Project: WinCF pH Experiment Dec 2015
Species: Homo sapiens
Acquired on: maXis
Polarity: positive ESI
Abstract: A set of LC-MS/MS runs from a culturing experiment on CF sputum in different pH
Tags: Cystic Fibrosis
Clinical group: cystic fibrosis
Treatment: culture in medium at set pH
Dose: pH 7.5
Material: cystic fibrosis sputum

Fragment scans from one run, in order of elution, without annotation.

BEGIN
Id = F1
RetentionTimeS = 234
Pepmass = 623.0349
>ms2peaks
213.0873: 41.3
217.0902: 48.5
227.1090: 35.5
279.1101: 47.8
311.0089: 35.5
324.1656: 36.2
334.1303: 38.4
401.2366: 39.1
422.9538: 36.2
429.7347: 46.4
477.9782: 52.1
505.2436: 46.4
540.0173: 37.7
563.1796: 36.9
585.7438: 34.8
592.3198: 34.8
620.3616: 42.0
623.0339: 100.0
END

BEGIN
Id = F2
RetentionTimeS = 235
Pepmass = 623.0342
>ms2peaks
262.1041: 95.7
308.1058: 93.0
318.0386: 100.0
327.1719: 77.5
342.0015: 81.7
393.9747: 87.3
396.1953: 74.7
398.1881: 88.7
415.9753: 98.6
420.0682: 73.3
445.0504: 90.1
470.2194: 74.7
476.0018: 74.7
477.9843: 80.3
508.9501: 77.5
531.2267: 74.7
604.7700: 78.9
623.0364: 83.1
END

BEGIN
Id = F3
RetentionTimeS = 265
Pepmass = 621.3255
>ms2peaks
120.0788: 53.5
129.0639: 100.0
129.1068: 58.6
188.1307: 59.6
189.0863: 52.5
225.1093: 56.5
229.1478: 54.5
263.1383: 61.6
320.1303: 79.8
329.2392: 71.7
380.0530: 58.6
406.2135: 71.7
441.2006: 57.6
490.9977: 54.5
546.2810: 77.8
570.3734: 56.5
600.1252: 62.6
621.3251: 71.7
END

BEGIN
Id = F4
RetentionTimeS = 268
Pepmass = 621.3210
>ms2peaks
120.0862: 79.2
120.9482: 77.1
143.1146: 68.8
190.1263: 61.5
198.9007: 66.7
215.0972: 66.7
229.1687: 78.1
253.1321: 100.0
267.2007: 74.0
296.1269: 64.6
385.9898: 72.9
395.9539: 64.6
406.2214: 71.9
424.7545: 63.5
456.7471: 63.5
478.2280: 62.5
483.7125: 66.7
518.9458: 77.1
END

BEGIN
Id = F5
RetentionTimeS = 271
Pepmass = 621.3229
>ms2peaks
120.0830: 86.0
152.0550: 67.4
155.0419: 75.6
173.1324: 75.6
223.1363: 70.9
235.1053: 69.8
239.1675: 69.8
261.1526: 72.1
286.1384: 64.0
344.6963: 100.0
396.2630: 65.1
397.1302: 72.1
405.2156: 86.0
406.2099: 65.1
474.3110: 67.4
540.0212: 82.6
540.8326: 76.8
611.2509: 66.3
END

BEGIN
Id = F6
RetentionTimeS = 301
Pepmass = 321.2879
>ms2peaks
109.0613: 12.3
115.0558: 11.2
121.0183: 13.9
139.0513: 16.4
143.0791: 11.4
145.1026: 11.4
160.9561: 12.9
179.1076: 11.6
201.1248: 11.6
217.1576: 22.4
219.0484: 16.0
233.1870: 100.0
234.1936: 34.5
235.1907: 15.0
242.0475: 12.9
263.0966: 12.5
302.1440: 12.1
305.0327: 12.3
END

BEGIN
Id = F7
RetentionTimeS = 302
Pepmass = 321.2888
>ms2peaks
93.0591: 16.6
100.0745: 11.3
116.0515: 10.0
120.0775: 14.3
130.0663: 10.4
131.0862: 12.9
144.9469: 13.5
156.0285: 12.1
199.1420: 10.0
200.1025: 10.9
215.1731: 10.0
217.1535: 16.0
218.1606: 12.3
222.0744: 10.0
224.0785: 15.2
233.1893: 100.0
234.1939: 35.4
235.1905: 11.9
END

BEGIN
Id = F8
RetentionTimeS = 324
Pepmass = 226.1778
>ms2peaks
100.9355: 6.6
131.0704: 6.9
135.0002: 6.2
152.0488: 16.0
153.0472: 13.3
162.0146: 6.6
163.0029: 6.9
168.0823: 6.2
170.0596: 7.4
171.0540: 6.7
177.1284: 6.9
179.0596: 100.0
180.0631: 37.4
181.0790: 7.0
195.0786: 6.8
197.0709: 10.6
207.0533: 22.4
208.0518: 7.3
END

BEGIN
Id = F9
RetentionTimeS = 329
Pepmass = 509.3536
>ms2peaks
114.1003: 11.1
149.0245: 13.0
172.0822: 14.6
173.1060: 12.3
174.0567: 10.9
196.0763: 10.6
210.1607: 11.5
211.0907: 13.6
233.0793: 12.1
241.1172: 11.9
251.1497: 12.1
266.1703: 100.0
267.1765: 24.8
300.1462: 11.1
361.1265: 14.6
362.1547: 12.1
377.8392: 11.7
418.3830: 10.7
END

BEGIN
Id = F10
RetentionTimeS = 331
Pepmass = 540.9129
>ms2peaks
119.0884: 19.0
153.0015: 25.6
202.9527: 23.2
210.0647: 21.1
287.1613: 19.9
293.9586: 18.7
352.9449: 84.6
354.9443: 100.0
355.9571: 29.8
379.0331: 26.2
381.0323: 33.4
386.9903: 19.0
399.2798: 22.0
411.1726: 19.0
438.0702: 20.8
449.1361: 25.9
538.9169: 27.1
540.9164: 78.3
END

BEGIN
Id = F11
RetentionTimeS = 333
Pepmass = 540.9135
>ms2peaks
153.0018: 23.8
154.0018: 6.4
200.9559: 10.9
202.9511: 6.8
210.0650: 10.7
274.0310: 6.9
300.1097: 6.4
352.9464: 84.7
353.9496: 11.7
354.9450: 100.0
355.9473: 18.0
356.0072: 6.9
379.0324: 62.4
380.0384: 10.7
381.0285: 44.6
382.0301: 19.6
538.9160: 16.4
540.9124: 36.4
END

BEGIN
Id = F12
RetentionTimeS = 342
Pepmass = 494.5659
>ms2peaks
120.0840: 17.3
121.0619: 13.9
127.0192: 15.7
137.1007: 15.7
175.0232: 16.1
230.9628: 17.5
242.2205: 14.1
250.1772: 32.3
251.1813: 15.9
259.1003: 17.0
265.1724: 23.8
268.1919: 20.2
282.2940: 15.9
285.1570: 17.0
347.1917: 15.2
384.2304: 14.6
404.9323: 14.4
494.5645: 100.0
END

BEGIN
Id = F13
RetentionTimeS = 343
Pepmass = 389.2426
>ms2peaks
129.0920: 15.5
142.0702: 13.5
149.0245: 17.0
152.9547: 14.1
168.0872: 13.3
174.0524: 100.0
175.0573: 12.4
200.0655: 32.2
202.0834: 21.3
218.1341: 12.2
236.0692: 15.7
238.0939: 17.2
270.1636: 12.0
279.0867: 12.6
280.1331: 17.9
284.1541: 13.5
298.1414: 65.8
299.1460: 15.7
END

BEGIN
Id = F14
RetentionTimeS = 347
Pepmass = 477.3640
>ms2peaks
111.1176: 8.2
164.0704: 9.7
199.1391: 8.5
250.1761: 100.0
252.1790: 14.9
255.1350: 9.1
284.1609: 11.4
308.2524: 9.1
308.9788: 8.5
319.1903: 9.8
329.1020: 8.6
331.1717: 8.6
349.0165: 12.2
357.9377: 10.8
365.1915: 10.9
389.1624: 9.2
392.1499: 9.8
436.3410: 10.0
END

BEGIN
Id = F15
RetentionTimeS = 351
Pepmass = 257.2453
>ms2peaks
98.9738: 12.9
105.0709: 13.1
130.0652: 21.3
132.0460: 16.6
134.0662: 15.1
143.0670: 14.4
144.0467: 17.6
158.0595: 26.0
159.0669: 100.0
162.0561: 24.5
172.0762: 47.9
173.0814: 20.4
175.0635: 20.0
184.0759: 19.1
186.0905: 47.3
198.0931: 15.7
209.0698: 14.8
240.1303: 17.6
END

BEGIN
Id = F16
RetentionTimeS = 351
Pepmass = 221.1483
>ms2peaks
95.0833: 16.5
105.0730: 13.5
109.1026: 12.7
112.1172: 10.4
117.9306: 10.2
121.0268: 16.7
128.1125: 10.0
135.0831: 12.5
138.0917: 9.6
149.0213: 100.0
150.0114: 13.1
152.9694: 9.6
161.0887: 12.7
178.0500: 10.0
180.9396: 10.4
204.0216: 9.8
215.0154: 10.6
219.0908: 12.9
END

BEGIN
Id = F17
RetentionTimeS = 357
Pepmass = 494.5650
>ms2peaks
104.1114: 5.9
111.1155: 6.1
144.0627: 5.7
184.0720: 7.9
186.0748: 5.7
198.0745: 6.2
213.0959: 9.0
264.2633: 7.2
316.0882: 7.5
316.2826: 8.0
316.3080: 6.1
334.2952: 6.9
337.2612: 6.3
376.2374: 6.6
425.1519: 5.7
437.1902: 9.9
439.8027: 6.1
494.5646: 100.0
END

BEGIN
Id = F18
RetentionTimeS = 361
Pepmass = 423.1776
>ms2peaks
95.0485: 11.2
98.0998: 12.2
130.0844: 11.6
138.0614: 12.0
142.9381: 100.0
149.1363: 10.6
194.0912: 11.6
210.0801: 12.7
211.0840: 12.5
244.2078: 11.6
244.2700: 10.5
251.1530: 11.4
257.2255: 12.5
268.9845: 10.8
278.2373: 12.2
321.1483: 12.2
363.2302: 12.4
421.3528: 11.4
END

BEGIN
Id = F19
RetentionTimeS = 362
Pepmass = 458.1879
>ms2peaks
97.1002: 6.6
119.0835: 6.9
136.9229: 7.8
154.9310: 6.5
246.2281: 7.2
256.0854: 6.4
272.8291: 9.2
295.3134: 7.2
303.2114: 7.4
319.1924: 83.4
320.1963: 13.2
321.2323: 5.9
337.2027: 100.0
338.2095: 18.0
355.2151: 15.9
356.2180: 8.9
399.1885: 7.2
414.2784: 6.5
END

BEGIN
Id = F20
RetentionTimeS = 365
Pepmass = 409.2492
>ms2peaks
173.0800: 15.4
183.0935: 21.0
198.1222: 13.0
211.0840: 32.2
212.0949: 14.2
225.1004: 41.5
253.1450: 14.7
260.1768: 15.1
282.1173: 13.8
333.2771: 13.5
335.1670: 25.6
353.1863: 33.6
365.1310: 15.1
394.2238: 13.8
395.2220: 18.7
395.2340: 14.7
395.2462: 17.5
409.2454: 100.0
END

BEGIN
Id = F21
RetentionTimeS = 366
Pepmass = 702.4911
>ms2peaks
184.0709: 46.9
188.0926: 5.7
247.2025: 5.0
259.2702: 5.7
267.1262: 5.2
269.2684: 6.2
277.2138: 5.1
286.2675: 12.5
288.2888: 100.0
289.2933: 29.3
295.1120: 6.2
309.1328: 5.6
337.2753: 6.6
375.1781: 6.6
388.9719: 7.0
406.0374: 5.0
429.3271: 5.4
560.5082: 5.0
END

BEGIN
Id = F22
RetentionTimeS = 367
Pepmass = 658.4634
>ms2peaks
121.0663: 9.0
159.0800: 11.1
183.1794: 10.5
187.1150: 11.0
244.2620: 100.0
245.2579: 13.7
246.2749: 18.9
286.2726: 9.3
359.2290: 9.3
379.0524: 10.5
408.8260: 9.3
417.1642: 9.9
420.3535: 10.5
437.1983: 30.7
464.9579: 9.6
492.3728: 9.6
501.3058: 10.0
582.3041: 9.1
END

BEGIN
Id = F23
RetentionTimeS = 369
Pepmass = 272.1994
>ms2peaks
107.0874: 5.0
158.0598: 6.2
159.0671: 100.0
160.0737: 11.5
161.0771: 6.1
168.0765: 6.3
172.0750: 33.1
173.0824: 6.0
174.0865: 6.2
183.0314: 4.6
184.0728: 31.1
185.0792: 29.0
186.0876: 5.6
198.0863: 4.5
199.0964: 8.5
226.2529: 5.6
270.1845: 20.7
272.1985: 99.2
END

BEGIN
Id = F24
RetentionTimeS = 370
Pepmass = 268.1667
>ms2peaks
110.9792: 10.1
119.0841: 14.4
130.0685: 24.3
133.0623: 12.4
136.0553: 12.1
136.9402: 11.1
158.0593: 20.9
159.0663: 100.0
168.0778: 13.1
172.0743: 45.5
173.0796: 11.6
183.0664: 28.8
184.0737: 85.4
185.0804: 61.4
198.0931: 18.7
210.0910: 12.1
211.0770: 12.9
224.1409: 15.7
END

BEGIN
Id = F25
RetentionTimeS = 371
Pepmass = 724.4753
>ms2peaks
159.0775: 5.3
184.0725: 11.7
269.2095: 4.3
310.2675: 4.6
337.2206: 5.0
349.1169: 4.3
361.2702: 4.8
376.1565: 5.7
415.2338: 4.8
420.6715: 4.7
437.1918: 100.0
438.1961: 20.1
439.1956: 10.6
453.1759: 4.4
484.2418: 5.5
558.8055: 4.2
567.0453: 4.5
722.7463: 6.9
END

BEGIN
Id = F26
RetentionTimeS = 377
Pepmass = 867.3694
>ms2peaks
436.2797: 2.7
437.1907: 3.9
438.2037: 2.3
453.1668: 100.0
454.1699: 24.3
454.2938: 2.3
455.1680: 12.3
END

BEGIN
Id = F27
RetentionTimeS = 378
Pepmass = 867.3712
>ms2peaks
204.0847: 2.0
273.0525: 2.1
356.9608: 2.1
406.9673: 2.3
437.1965: 3.1
438.2015: 3.3
449.1911: 2.1
452.8979: 2.0
453.1661: 100.0
453.2428: 2.4
454.1694: 22.2
454.2845: 2.6
455.1668: 16.9
456.1658: 2.5
605.5544: 3.0
696.2617: 2.5
END

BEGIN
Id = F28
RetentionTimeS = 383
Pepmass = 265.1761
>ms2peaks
95.0873: 11.7
105.0344: 12.2
120.0514: 12.5
121.1057: 21.9
122.0043: 12.5
135.0856: 10.3
144.0819: 11.0
156.0769: 10.6
159.0674: 30.1
174.0569: 10.8
181.0548: 11.3
183.0682: 31.5
184.0744: 15.8
185.0776: 10.3
198.0914: 20.2
210.0902: 100.0
211.0982: 32.2
241.0063: 12.7
END

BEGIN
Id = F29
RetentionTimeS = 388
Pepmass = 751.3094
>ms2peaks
159.1052: 4.3
184.0730: 9.8
193.1454: 6.0
229.1238: 4.5
267.0970: 5.1
283.2815: 5.2
324.2482: 4.2
336.2196: 4.5
337.0549: 4.2
337.1033: 15.8
421.9286: 4.4
437.1904: 100.0
438.1959: 29.7
439.2322: 5.9
522.6028: 4.1
555.3480: 4.5
709.4055: 5.2
709.4849: 4.1
END

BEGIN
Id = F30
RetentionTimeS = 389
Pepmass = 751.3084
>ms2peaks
112.1153: 4.1
126.0533: 4.2
161.1352: 4.2
184.0681: 10.8
185.0726: 5.2
227.1781: 4.3
243.1126: 4.2
336.2160: 7.4
337.1030: 56.0
338.1041: 19.1
339.1128: 5.0
361.3234: 4.2
436.3373: 4.8
437.1921: 100.0
438.1967: 27.5
448.7532: 4.1
658.1904: 4.6
663.4693: 4.3
END
